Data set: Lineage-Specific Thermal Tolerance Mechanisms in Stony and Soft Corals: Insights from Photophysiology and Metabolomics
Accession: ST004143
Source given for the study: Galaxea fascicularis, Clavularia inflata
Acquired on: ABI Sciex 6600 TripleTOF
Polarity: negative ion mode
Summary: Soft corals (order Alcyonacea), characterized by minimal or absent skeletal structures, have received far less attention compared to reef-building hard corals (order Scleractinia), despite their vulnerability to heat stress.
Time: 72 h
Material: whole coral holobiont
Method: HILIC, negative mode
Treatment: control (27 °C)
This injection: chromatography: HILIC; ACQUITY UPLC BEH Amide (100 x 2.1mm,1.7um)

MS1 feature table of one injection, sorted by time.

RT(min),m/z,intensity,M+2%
0.69,490.312,6.9e3,-
0.69,487.181,6.8e3,-
0.69,265.077,6.0e3,-
0.69,291.062,4.5e3,-
0.70,802.556,3.0e4,-
0.70,547.261,2.3e4,30
0.70,241.047,2.0e4,-
0.70,165.066,1.8e4,-
0.70,76.970,1.7e4,-
0.70,712.535,1.6e4,-
0.70,574.283,1.4e4,-
0.70,790.552,1.2e4,-
0.70,804.605,1.0e4,-
0.70,425.124,1.0e4,-
0.70,322.075,8.5e3,-
0.70,197.058,6.0e3,-
0.70,348.084,5.2e3,-
0.70,396.134,4.1e3,-
0.71,398.120,1.5e4,-
0.71,545.251,1.5e4,-
0.71,497.151,1.3e4,-
0.71,171.012,1.2e4,-
0.71,572.271,1.1e4,-
0.71,951.548,6.1e3,-
0.71,201.068,5.2e3,-
0.71,71.014,5.1e3,-
0.71,144.039,4.2e3,-
0.71,219.076,4.0e3,-
0.72,850.561,3.5e4,-
0.72,483.135,2.6e4,-
0.72,551.197,2.4e4,-
0.72,235.073,2.1e4,-
0.72,848.544,1.7e4,-
0.72,114.020,1.5e4,-
0.72,137.024,1.4e4,-
0.72,328.065,1.2e4,-
0.72,233.040,1.0e4,-
0.72,300.072,8.8e3,-
0.72,109.942,8.4e3,-
0.72,463.356,8.2e3,-
0.72,192.030,7.0e3,-
0.72,276.049,6.1e3,-
0.72,437.340,5.3e3,-
0.72,435.325,5.2e3,-
0.72,221.059,4.6e3,-
0.72,153.020,4.0e3,-
0.74,270.062,3.6e4,-
0.74,135.945,2.8e4,-
0.74,820.512,2.2e4,-
0.74,460.281,1.5e4,-
0.74,169.014,1.4e4,-
0.74,248.020,1.4e4,-
0.74,297.136,1.1e4,-
0.74,653.463,1.1e4,-
0.74,197.032,7.4e3,-
0.74,292.130,5.1e3,-
0.74,233.154,4.9e3,-
0.75,142.027,3.3e4,-
0.75,836.544,2.9e4,-
0.75,139.040,2.6e4,-
0.75,141.019,2.5e4,-
0.75,196.025,2.2e4,-
0.75,206.019,2.0e4,-
0.75,432.249,1.9e4,-
0.75,433.171,1.7e4,-
0.75,467.387,1.7e4,-
0.75,456.123,1.7e4,-
0.75,440.131,1.6e4,-
0.75,125.024,1.5e4,-
0.75,644.456,1.3e4,-
0.75,236.023,1.2e4,-
0.75,157.123,1.1e4,-
0.75,439.356,8.9e3,-
0.75,111.008,7.5e3,-
0.75,92.014,7.5e3,-
0.75,410.120,6.7e3,-
0.75,98.025,4.3e3,-
0.76,286.989,3.3e4,-
0.76,140.071,3.1e4,-
0.76,401.119,2.6e4,-
0.76,185.045,2.5e4,-
0.76,492.297,2.1e4,-
0.76,193.061,2.0e4,-
0.76,147.021,1.7e4,-
0.76,177.066,1.3e4,-
0.76,112.016,1.3e4,-
0.76,141.055,1.3e4,-
0.76,265.083,9.8e3,-
0.76,426.117,7.4e3,-
0.76,391.120,5.8e3,-
0.76,332.171,5.2e3,-
0.76,461.128,5.2e3,-
0.76,340.069,4.5e3,-
0.76,429.117,4.1e3,-
0.76,122.024,3.9e3,-
0.77,124.040,3.7e4,-
0.77,453.149,2.1e4,-
0.77,264.098,1.9e4,-
0.77,241.001,1.6e4,-
0.77,175.024,1.6e4,-
